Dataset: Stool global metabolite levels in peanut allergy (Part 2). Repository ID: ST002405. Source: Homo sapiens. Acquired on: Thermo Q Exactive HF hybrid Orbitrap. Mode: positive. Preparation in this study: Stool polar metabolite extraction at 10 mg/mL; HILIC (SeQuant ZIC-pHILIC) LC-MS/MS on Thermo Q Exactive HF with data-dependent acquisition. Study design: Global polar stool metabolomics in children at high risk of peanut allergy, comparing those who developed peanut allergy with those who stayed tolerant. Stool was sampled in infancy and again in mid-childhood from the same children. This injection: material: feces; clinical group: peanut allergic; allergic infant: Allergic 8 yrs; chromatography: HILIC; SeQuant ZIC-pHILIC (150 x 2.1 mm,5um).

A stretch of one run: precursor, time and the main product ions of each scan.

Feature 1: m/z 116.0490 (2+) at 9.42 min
70.0659 999

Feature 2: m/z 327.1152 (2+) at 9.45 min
98.9848 6
113.0213 72
147.0526 12
212.0951 62
237.0847 58
327.1164 999

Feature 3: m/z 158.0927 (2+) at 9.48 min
68.0504 12
70.0659 378
71.0500 17
71.0692 77
85.0766 17
95.0609 14
112.0873 258
115.0870 12
116.0709 49
117.0745 86
141.0660 15
158.0926 999

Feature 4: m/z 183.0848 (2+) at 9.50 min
91.0548 152
92.0582 444
95.0498 76
96.0531 163
108.0527 31
120.0528 229
123.0441 88
124.0477 255
136.0759 142
137.0793 999
148.0474 172
165.0543 32
166.0581 799
183.0843 127

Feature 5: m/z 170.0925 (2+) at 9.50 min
68.0504 33
83.0611 32
95.0610 137
96.0688 409
97.0766 86
109.0765 268
125.0715 32
126.1029 176
153.0653 12
170.0926 999

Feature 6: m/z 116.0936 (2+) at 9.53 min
70.0660 999

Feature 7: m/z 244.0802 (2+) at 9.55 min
70.0660 18
75.7061 5
77.9369 7
79.0056 7
79.0310 6
79.0363 6
82.4804 5
82.5121 5
82.5864 9
86.3811 6
90.4496 6
96.2187 8
124.0377 6
143.0322 9
154.0478 19
191.1081 6
198.1260 6
226.0687 83
226.1207 7
227.1020 17
227.1273 9
244.0794 999

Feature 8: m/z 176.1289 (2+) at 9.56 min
56.0504 8
57.0708 25
67.0550 76
85.0655 102
86.0606 23
87.0448 20
98.0605 27
112.0758 8
130.0863 10
130.1228 275
140.0706 23
158.0814 107
176.1282 999

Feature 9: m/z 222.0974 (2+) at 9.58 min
56.0504 54
60.0452 42
69.0343 37
84.0451 105
86.0608 31
87.0322 108
90.0556 47
96.0450 106
97.0289 40
98.0606 67
102.0553 34
126.0553 248
131.0578 57
138.0550 408
140.0704 70
144.0656 204
158.0811 217
168.0657 201
176.0920 113
186.0762 701
204.0869 999
222.0977 33

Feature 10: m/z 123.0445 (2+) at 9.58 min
53.0396 68
77.0392 54
95.0497 999
100.0249 39
105.0452 110
123.0445 479

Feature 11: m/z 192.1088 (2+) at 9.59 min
98.0783 459
100.0759 34
101.0697 179
114.0728 35
127.0763 218
128.0713 31
130.0678 222
145.0997 999
146.0815 113
156.0751 117
174.0852 721
192.1075 121

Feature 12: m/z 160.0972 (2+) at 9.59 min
55.0551 162
69.0707 33
70.0658 37
72.0815 25
79.0544 48
96.0814 387
97.0647 13
98.0607 33
100.0762 28
114.0554 33
114.0916 138
119.0490 12
125.0599 30
142.0864 288
160.0969 999

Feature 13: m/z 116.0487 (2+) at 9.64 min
70.0659 999

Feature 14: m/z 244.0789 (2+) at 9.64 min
70.0659 26
78.3974 6
154.0476 6
180.0657 5
198.1254 19
226.0687 97
227.1031 5
244.0793 999

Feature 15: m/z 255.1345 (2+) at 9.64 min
67.0549 25
84.0815 59
85.0656 10
86.0971 11
126.0552 194
138.0553 10
152.0706 22
164.0706 53
164.1078 10
192.1017 76
210.1126 226
255.1339 999

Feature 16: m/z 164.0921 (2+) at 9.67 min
70.0659 100
72.0452 62
72.0817 39
88.0764 176
95.0498 54
100.0245 57
100.0762 193
118.0866 999
123.0445 67
146.0812 64
164.0920 647

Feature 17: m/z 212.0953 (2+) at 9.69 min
58.0660 47
59.0499 9
70.0660 6
72.0816 42
87.0446 6
88.0763 13
90.0919 27
123.0113 32
126.0555 11
168.0696 11
212.0951 999

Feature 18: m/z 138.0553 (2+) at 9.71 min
68.0503 48
69.0343 229
82.0659 85
96.0450 830
97.0287 52
138.0551 999

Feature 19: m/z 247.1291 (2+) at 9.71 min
69.0707 74
72.0816 187
84.0450 110
86.0971 999
118.0865 232
124.0871 53
130.0501 39
184.0969 42
230.1023 46
247.1290 509

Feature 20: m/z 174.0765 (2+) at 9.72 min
56.0504 101
68.0504 85
70.0659 86
71.0692 66
84.0454 62
86.0608 221
101.0698 95
114.0554 999
116.0708 94
117.0745 184
127.0765 37
128.0710 288
130.0677 168
174.0765 616

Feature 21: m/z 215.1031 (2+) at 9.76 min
68.0503 34
69.0343 53
84.0451 19
84.0815 15
95.0609 276
130.0500 18
141.0658 111
151.0869 25
169.0975 72
197.0921 159
215.1028 999

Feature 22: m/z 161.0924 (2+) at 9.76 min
55.0551 171
56.0504 197
56.0585 147
60.0817 163
61.0851 88
71.0136 137
84.0451 898
97.0291 82
101.0605 106
102.0554 123
102.0636 166
115.0870 469
130.0501 288
144.0657 999
161.0930 273

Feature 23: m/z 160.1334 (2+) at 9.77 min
55.0551 147
58.0662 7
59.0500 33
60.0816 151
83.0498 39
96.0814 25
101.0602 186
114.0553 7
114.0919 11
142.0866 21
160.1333 999

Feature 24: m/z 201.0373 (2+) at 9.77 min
69.5525 27
78.9156 24
78.9443 37
78.9532 32
78.9643 24
79.0071 25
82.5022 24
86.2529 37
86.2858 25
86.2955 26
86.3017 25
86.3515 23
90.3115 24
90.3406 26
91.0549 24
109.0764 42
137.0956 29
155.0814 46
165.0161 42
183.0266 351
201.0372 999
217.8190 28

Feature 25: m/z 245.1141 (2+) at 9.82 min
70.0659 278
84.0451 283
84.0815 52
116.0709 408
181.0974 83
199.1440 33
204.0866 33
209.0923 108
227.0747 44
227.1026 999
245.1130 218

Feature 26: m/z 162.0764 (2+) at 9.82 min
55.0550 74
57.0343 45
58.0661 35
60.0816 308
70.0659 214
73.0655 44
84.0451 33
84.0814 48
85.0291 219
90.0556 53
98.0606 999
102.0557 72
102.0918 244
103.0396 268
116.0709 598
144.0656 425
162.0767 555

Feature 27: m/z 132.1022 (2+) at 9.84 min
60.0451 38
69.0708 67
72.0452 292
86.0971 999
132.1020 48

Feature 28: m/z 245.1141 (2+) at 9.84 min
56.0505 50
70.0659 290
84.0451 363
84.0818 38
102.0558 40
116.0710 491
181.0974 79
209.0918 115
227.0739 61
227.1026 999
245.1134 216

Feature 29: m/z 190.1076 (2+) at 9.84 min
57.0343 21
57.0709 19
58.0660 124
59.0740 43
60.0816 370
67.0551 95
78.2961 17
84.0450 22
85.0290 191
85.0656 152
101.0603 23
126.0550 15
126.0913 48
127.0950 16
130.0502 49
130.0870 15
131.0339 86
144.0659 72
144.1020 19
144.1383 97
172.0970 15
190.1078 999

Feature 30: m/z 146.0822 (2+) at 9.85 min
60.0816 548
87.0447 999

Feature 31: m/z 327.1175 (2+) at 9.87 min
82.4678 5
98.9848 23
113.0213 21
152.0710 6
212.0952 7
237.0848 102
327.1161 999

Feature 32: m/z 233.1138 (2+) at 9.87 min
68.0503 23
82.0658 10
95.0611 95
108.0687 86
109.0767 10
121.0767 10
122.0839 43
123.0558 28
124.0637 9
132.0660 11
137.0711 90
145.0981 21
150.0789 21
151.0871 20
155.0820 11
167.0818 19
179.0815 47
185.0927 11
197.0922 65
215.1029 143
215.1400 23
233.1134 999

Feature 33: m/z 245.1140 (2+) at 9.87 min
56.0504 39
70.0660 352
84.0452 341
84.0815 48
116.0710 493
181.0972 83
209.0923 102
227.0733 62
227.1026 999
245.1133 220

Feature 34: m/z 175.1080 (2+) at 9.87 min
56.0505 49
70.0659 896
86.0610 52
98.0607 127
101.0715 91
112.0761 999
115.0872 58
116.0711 211
129.0747 62
129.1024 107
139.0866 92
140.0710 54
157.0973 171
158.0814 457
175.1077 355

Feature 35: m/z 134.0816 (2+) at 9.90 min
70.0659 253
88.0764 999
116.0707 67
134.0814 164

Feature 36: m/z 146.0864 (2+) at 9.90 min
60.0816 544
87.0447 999

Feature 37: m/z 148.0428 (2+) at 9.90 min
60.0817 64
74.0067 739
84.0816 40
85.0654 54
88.0222 61
88.0480 43
89.0487 103
102.0014 139
102.0919 59
120.0117 532
148.0428 999

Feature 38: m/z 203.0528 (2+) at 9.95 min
58.9357 12
70.0659 209
72.3591 10
72.3634 11
77.9450 10
78.6520 11
78.7162 11
78.8219 13
78.8274 11
84.0814 14
86.3612 11
90.0014 11
90.2105 10
112.1125 12
116.0709 13
121.7085 10
121.7877 13
129.1393 32
132.0658 69
139.0755 20
186.1127 14
203.0527 999

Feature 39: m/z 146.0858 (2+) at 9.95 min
60.0817 541
87.0448 999

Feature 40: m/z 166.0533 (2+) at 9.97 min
56.0504 367
74.0245 999
75.0271 273
102.0555 190
120.0810 35
149.0268 188
166.0534 314

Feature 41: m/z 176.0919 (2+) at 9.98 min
69.0343 134
70.0659 106
71.0692 115
84.0815 110
87.0447 628
90.0556 163
112.0761 999
113.0796 188
130.0864 442
140.0709 44
158.0809 138
176.0921 940

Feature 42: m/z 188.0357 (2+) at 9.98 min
71.9713 18
78.3140 19
78.3699 18
81.8906 21
85.6550 21
96.0063 106
124.0371 528
143.0132 19
170.0811 23
171.0088 24
188.0354 999

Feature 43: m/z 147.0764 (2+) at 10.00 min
60.0817 561
61.0787 56
61.0850 421
87.0448 859
88.0481 999
90.0557 86
101.0175 44

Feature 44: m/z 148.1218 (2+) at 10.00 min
60.0817 167
61.0850 41
74.0067 999
84.0813 53
85.0656 84
87.0445 38
88.0222 109
88.0482 88
89.0488 242
102.0014 175
102.0918 75
120.0117 730
148.1227 718

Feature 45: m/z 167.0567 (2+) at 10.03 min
56.0504 222
57.0537 282
74.0245 999
75.0217 99
75.0276 668
76.0263 55
76.0305 190
102.0555 102
103.0588 207
139.0751 43
150.0302 294
167.0566 394

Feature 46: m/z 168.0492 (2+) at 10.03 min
56.0504 323
74.0245 999
75.0273 37
76.0287 70
77.0229 244
96.0450 201
98.0608 35
102.0555 163
126.0553 86
138.0552 312
150.9882 31
151.0219 174
168.0486 252

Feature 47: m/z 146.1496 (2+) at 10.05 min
60.0817 549
87.0447 999

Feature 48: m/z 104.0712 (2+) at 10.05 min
58.0660 999
86.0609 49
104.0710 64

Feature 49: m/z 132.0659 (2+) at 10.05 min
56.0505 41
60.0453 72
69.0344 46
69.0709 85
72.0452 464
84.0452 48
86.0606 46
86.0971 999
114.0554 54
132.0658 227

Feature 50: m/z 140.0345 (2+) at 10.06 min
112.0397 674
140.0343 999

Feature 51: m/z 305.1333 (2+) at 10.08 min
61.0291 16
95.0607 25
107.0608 47
108.0686 30
121.0761 35
123.0556 52
133.0764 31
135.0557 27
136.0639 25
137.0711 49
149.0712 35
161.0710 27
179.0814 25
191.0815 51
197.0927 17
209.0928 45
227.1028 223
233.0923 51
251.1027 47
269.1136 101
287.1239 233
305.1344 999

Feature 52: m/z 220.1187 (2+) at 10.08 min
57.0708 41
67.0551 100
85.0656 177
90.0556 56
128.1070 50
156.1020 51
174.1127 487
202.1075 25
220.1182 999

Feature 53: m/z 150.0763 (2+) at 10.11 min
56.0504 63
60.0453 93
72.0452 872
73.0292 144
84.0451 65
85.0290 48
86.0606 35
96.0450 61
104.0536 54
114.0554 131
132.0657 999
133.0321 36
150.0763 518

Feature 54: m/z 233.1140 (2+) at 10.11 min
61.0295 10
68.0502 12
72.0817 12
81.6484 11
84.0814 10
95.0609 102
108.0687 102
118.0869 12
122.0844 45
123.0555 29
124.0636 11
132.0658 37
137.0712 86
150.0790 22
151.0868 10
155.0815 20
167.0818 12
179.0817 50
187.1084 33
197.0926 79
215.1030 117
233.1133 999

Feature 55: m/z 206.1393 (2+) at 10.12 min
57.0344 6
57.0707 29
58.0660 75
67.0551 71
71.0500 8
76.0763 9
78.2555 7
85.0656 82
85.4797 6
85.5315 7
89.5298 6
89.5588 6
93.8400 6
93.8775 6
98.4759 6
114.6504 6
142.1227 111
144.0658 6
160.1334 58
188.0916 8
188.1283 165
206.1388 999

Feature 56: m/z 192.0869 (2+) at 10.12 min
56.0503 40
82.0658 210
84.0451 287
85.0289 45
100.0761 95
110.0605 53
128.0708 329
145.0995 50
146.0812 999
156.0656 459
174.0753 136
192.0869 829

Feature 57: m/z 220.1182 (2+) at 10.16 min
57.0708 34
67.0551 85
85.0655 168
90.0557 49
128.1073 45
156.1020 55
174.1126 475
220.1181 999

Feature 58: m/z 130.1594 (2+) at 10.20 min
57.0708 152
58.9338 12
70.6918 17
74.0972 188
75.5497 14
78.8689 16
78.9134 14
78.9330 13
79.0360 12
82.5253 12
84.0452 80
84.0815 165
86.2306 15
86.3604 15
86.4605 12
86.5112 12
90.2490 13
96.2209 17
96.5684 14
104.5448 13
109.9506 12
130.1593 999

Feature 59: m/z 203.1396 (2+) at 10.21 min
57.0344 69
70.0660 128
84.0815 999
129.1025 833
129.1388 53
130.0866 212
132.0659 82
140.1073 128
147.1129 273
167.1174 108
185.1287 91
186.1131 75
203.1391 698

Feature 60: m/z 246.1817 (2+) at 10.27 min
55.0552 161
72.0816 611
84.0815 723
129.1024 567
130.0865 258
132.0771 54
147.1129 904
186.0876 31
228.1039 53
228.1709 110
229.1544 31
246.1812 999

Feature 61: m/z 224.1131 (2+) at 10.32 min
56.0504 77
74.0609 170
86.0608 133
97.0289 49
158.0810 105
188.0919 357
206.1025 999
224.1136 223

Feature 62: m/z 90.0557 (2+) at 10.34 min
60.0452 39
72.0815 483
75.4835 33
75.5318 44
78.7984 45
78.8083 36
78.8169 40
78.8434 60
78.8492 49
78.8590 35
78.8759 36
78.9053 36
79.0249 39
82.3368 46
82.6043 34
86.1701 36
86.3502 39
86.3559 40
90.0556 999
94.5338 35
94.8781 40
107.8676 50

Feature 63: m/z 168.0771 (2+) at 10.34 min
74.0244 57
95.0610 999
124.0871 86
168.0770 921
